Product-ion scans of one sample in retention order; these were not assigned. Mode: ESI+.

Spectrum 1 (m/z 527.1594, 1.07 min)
m/z	Int. %
84.0807	14
120.0986	15
130.0816	14
159.0265	100
159.0495	13
160.0303	23
200.0376	13
226.0852	16
275.0750	36
291.0906	12
299.1164	12
315.0524	15
424.1868	12
460.1920	13

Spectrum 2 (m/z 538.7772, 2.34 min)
m/z	Int. %
84.0468	16
127.0888	62
128.0874	16
155.0823	100
244.1273	37
252.1360	31
266.1517	17
283.1410	15
321.1081	18
413.2138	24
440.2230	19
461.7396	48
462.2426	25
538.7729	44

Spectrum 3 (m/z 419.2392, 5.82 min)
m/z	Int. %
107.0559	17
108.0496	12
118.0877	12
146.0953	16
149.0923	13
189.0323	35
190.0523	14
198.9792	14
222.2578	15
225.1597	12
237.9665	13
245.0921	30
373.1268	14
419.2404	100

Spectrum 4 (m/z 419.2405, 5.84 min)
m/z	Int. %
148.0819	6
164.1187	6
165.1134	6
171.9545	6
189.0327	14
190.0277	11
246.0938	11
246.9490	8
269.1276	7
297.9695	6
301.7769	8
320.3392	8
365.1788	6
419.2411	100

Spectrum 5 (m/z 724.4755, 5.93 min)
m/z	Int. %
146.9827	7
212.1425	4
215.1410	4
310.2679	8
419.2386	4
421.2245	4
437.1931	100
438.1986	17
439.1911	8
491.2859	4
542.4887	11
543.4854	8
666.4802	10
667.4870	6

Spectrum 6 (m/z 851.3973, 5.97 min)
m/z	Int. %
84.0552	8
84.0826	12
129.1041	8
134.9997	8
178.0500	9
187.1558	8
257.0594	8
335.9887	8
437.1921	100
438.1997	64
438.3302	8
439.3171	8
462.2503	8
694.9252	8

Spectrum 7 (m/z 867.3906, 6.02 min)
m/z	Int. %
188.1550	8
202.0784	12
283.1290	7
291.9401	7
329.2198	7
437.1935	68
438.1930	15
453.1844	100
454.1894	26
455.1625	14
569.1356	7
582.4344	7
715.0288	8
810.3994	7

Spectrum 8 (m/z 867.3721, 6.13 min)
m/z	Int. %
437.1910	2
453.1671	100
453.2235	2
454.1701	23
455.1676	11
456.1706	4

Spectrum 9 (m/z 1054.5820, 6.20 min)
m/z	Int. %
74.8761	7
104.1064	7
136.0689	7
168.0588	7
183.1605	7
204.0813	7
358.1711	100
359.1736	22
372.1857	11
437.1911	26
438.1927	8
452.2650	7
471.2577	11
472.2490	9

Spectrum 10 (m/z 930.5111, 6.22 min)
m/z	Int. %
103.0662	3
146.9791	3
184.0750	8
186.0805	4
358.1849	3
364.2412	3
437.1964	7
457.2341	24
458.2361	7
516.3050	100
517.1717	5
517.3094	24
518.3181	19
519.2535	4

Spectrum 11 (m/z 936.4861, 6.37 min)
m/z	Int. %
106.0508	10
184.0791	11
221.0680	10
263.1055	9
337.2722	100
338.2783	38
350.3014	10
437.1895	12
516.3034	26
517.3145	12
518.3176	14
522.2784	43
524.2836	14
725.5588	14

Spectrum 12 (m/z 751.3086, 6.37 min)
m/z	Int. %
119.0861	4
184.0730	4
331.7316	3
335.2182	6
337.1029	30
338.1096	6
338.3030	5
339.1073	4
362.2801	4
385.2658	4
437.1915	100
438.1957	30
439.2003	7
443.1000	3

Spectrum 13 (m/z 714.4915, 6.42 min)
m/z	Int. %
133.1765	5
184.0690	12
192.8853	5
252.2623	8
264.2696	7
282.2781	100
283.2794	15
284.2942	7
300.2900	17
437.1891	9
439.2207	5
483.2455	11
497.1980	6
542.3251	6

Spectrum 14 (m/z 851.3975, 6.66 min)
m/z	Int. %
129.1176	13
147.0120	10
184.0775	15
437.1895	74
438.2004	14
439.2023	16
459.2476	29
483.2435	13
496.3413	16
518.3184	100
519.3210	34
520.3329	17
542.3155	16
807.9940	12

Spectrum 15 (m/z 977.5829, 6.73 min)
m/z	Int. %
313.2739	22
314.2729	22
315.2820	20
339.2874	33
340.2876	27
436.2772	37
454.2900	100
455.2949	39
497.3524	27
518.3134	33
519.3230	17
568.3337	20
569.3301	19
893.4874	17

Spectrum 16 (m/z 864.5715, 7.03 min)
m/z	Int. %
104.1072	16
146.9824	10
184.0743	10
432.9400	7
485.2660	21
486.2635	12
487.2523	7
520.5040	8
544.3367	100
544.4080	8
545.3389	34
546.3329	26
570.3521	10
603.5294	7

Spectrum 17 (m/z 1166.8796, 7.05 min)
m/z	Int. %
166.0471	5
184.0736	66
185.0795	9
201.0738	7
502.3227	5
522.3492	5
531.3474	5
544.3348	7
703.5725	100
704.5767	34
705.3506	7
705.5768	15
725.5609	9
726.5559	15

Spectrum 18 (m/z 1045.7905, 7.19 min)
m/z	Int. %
184.0764	6
478.1689	6
506.1437	6
550.4221	6
573.3305	6
592.2629	6
666.4803	11
667.4792	11
725.5535	100
726.5627	39
727.5544	11
728.5516	6
747.5325	6
1045.7775	6

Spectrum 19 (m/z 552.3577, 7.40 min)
m/z	Int. %
89.0632	12
127.0363	21
171.0675	18
176.1533	11
184.0723	34
197.1975	11
221.9883	11
251.0929	11
258.1730	11
262.1109	13
306.1229	12
367.3223	38
537.5193	14
552.3575	100

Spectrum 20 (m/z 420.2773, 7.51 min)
m/z	Int. %
95.0881	22
98.0298	23
98.9828	21
123.0071	25
149.0293	27
155.0141	21
171.0564	47
184.0775	21
198.0888	24
202.0362	33
254.1862	22
293.1396	49
294.1421	33
420.2773	100

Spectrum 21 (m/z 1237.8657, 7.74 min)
m/z	Int. %
104.1064	7
184.0766	7
296.7182	7
475.2389	7
532.3720	8
666.3912	6
666.4918	7
703.5688	13
724.5247	9
725.5572	100
726.5599	24
726.7998	6
727.5643	11
728.5536	6

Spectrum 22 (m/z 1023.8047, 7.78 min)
m/z	Int. %
292.0977	7
295.2234	7
322.7485	7
342.2959	9
408.3534	7
542.4771	7
666.4850	9
725.3030	7
725.4476	7
725.5535	100
725.6409	9
726.5565	22
727.5600	17
727.6349	10

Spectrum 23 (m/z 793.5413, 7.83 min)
m/z	Int. %
151.1528	9
184.0723	100
184.1005	10
306.2025	10
542.5332	11
603.5413	19
605.5474	30
606.5500	12
651.5323	12
666.4694	11
667.4841	16
725.5531	40
727.5621	13
753.4425	9

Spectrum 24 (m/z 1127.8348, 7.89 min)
m/z	Int. %
184.0839	4
238.1475	4
601.3736	4
609.5012	4
666.4811	6
668.4955	4
703.5792	4
725.5576	100
726.5579	40
727.5634	19
728.2838	6
728.5600	5
752.5651	4
796.5890	4

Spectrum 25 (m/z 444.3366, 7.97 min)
m/z	Int. %
82.0750	15
128.8242	13
148.0940	13
170.1191	11
176.0530	12
199.0942	11
228.0835	15
236.0538	13
262.1295	18
295.9142	12
296.1536	13
313.1397	14
361.2387	14
444.3351	100

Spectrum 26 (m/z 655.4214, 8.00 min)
m/z	Int. %
98.1066	14
124.9994	12
138.0495	13
168.0616	12
184.0729	31
203.1063	12
209.9620	13
215.1147	12
259.1672	100
260.1766	26
301.1507	15
437.2574	13
475.3749	22
525.3983	14

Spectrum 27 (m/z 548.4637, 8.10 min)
m/z	Int. %
111.1210	14
133.0627	15
176.9243	17
184.0756	23
219.1730	97
220.1827	48
233.0790	14
259.1605	14
270.1620	18
270.2809	75
271.2821	15
273.3111	15
288.2934	15
548.4631	100

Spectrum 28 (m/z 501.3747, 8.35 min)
m/z	Int. %
123.1129	5
128.9438	5
159.1150	5
229.1927	5
249.1813	5
263.1475	7
264.2774	8
329.2021	6
478.4603	6
484.2478	5
498.2454	5
498.4717	5
499.3598	5
501.3774	100

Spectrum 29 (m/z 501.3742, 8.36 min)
m/z	Int. %
110.0696	8
127.0412	12
154.9401	9
159.0899	9
168.0975	8
195.0284	8
197.0825	8
199.9703	11
254.2908	8
283.2663	8
284.1771	8
353.2656	10
494.3040	9
501.3751	100

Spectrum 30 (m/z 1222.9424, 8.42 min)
m/z	Int. %
83.0630	6
184.0731	41
185.0762	16
185.0931	9
486.2268	6
577.5130	7
686.5967	6
703.0765	6
703.5696	100
704.5790	38
705.5781	13
725.5519	19
751.5615	5
1077.7753	6

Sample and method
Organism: Homo sapiens
Acquired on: maXis
Study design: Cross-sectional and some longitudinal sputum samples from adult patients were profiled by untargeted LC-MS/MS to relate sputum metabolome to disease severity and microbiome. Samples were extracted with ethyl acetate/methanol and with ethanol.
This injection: material: sputum; method: C18 reversed-phase, positive ESI, maXis qTOF
Project: Cross Sectional CF Sputum Samples
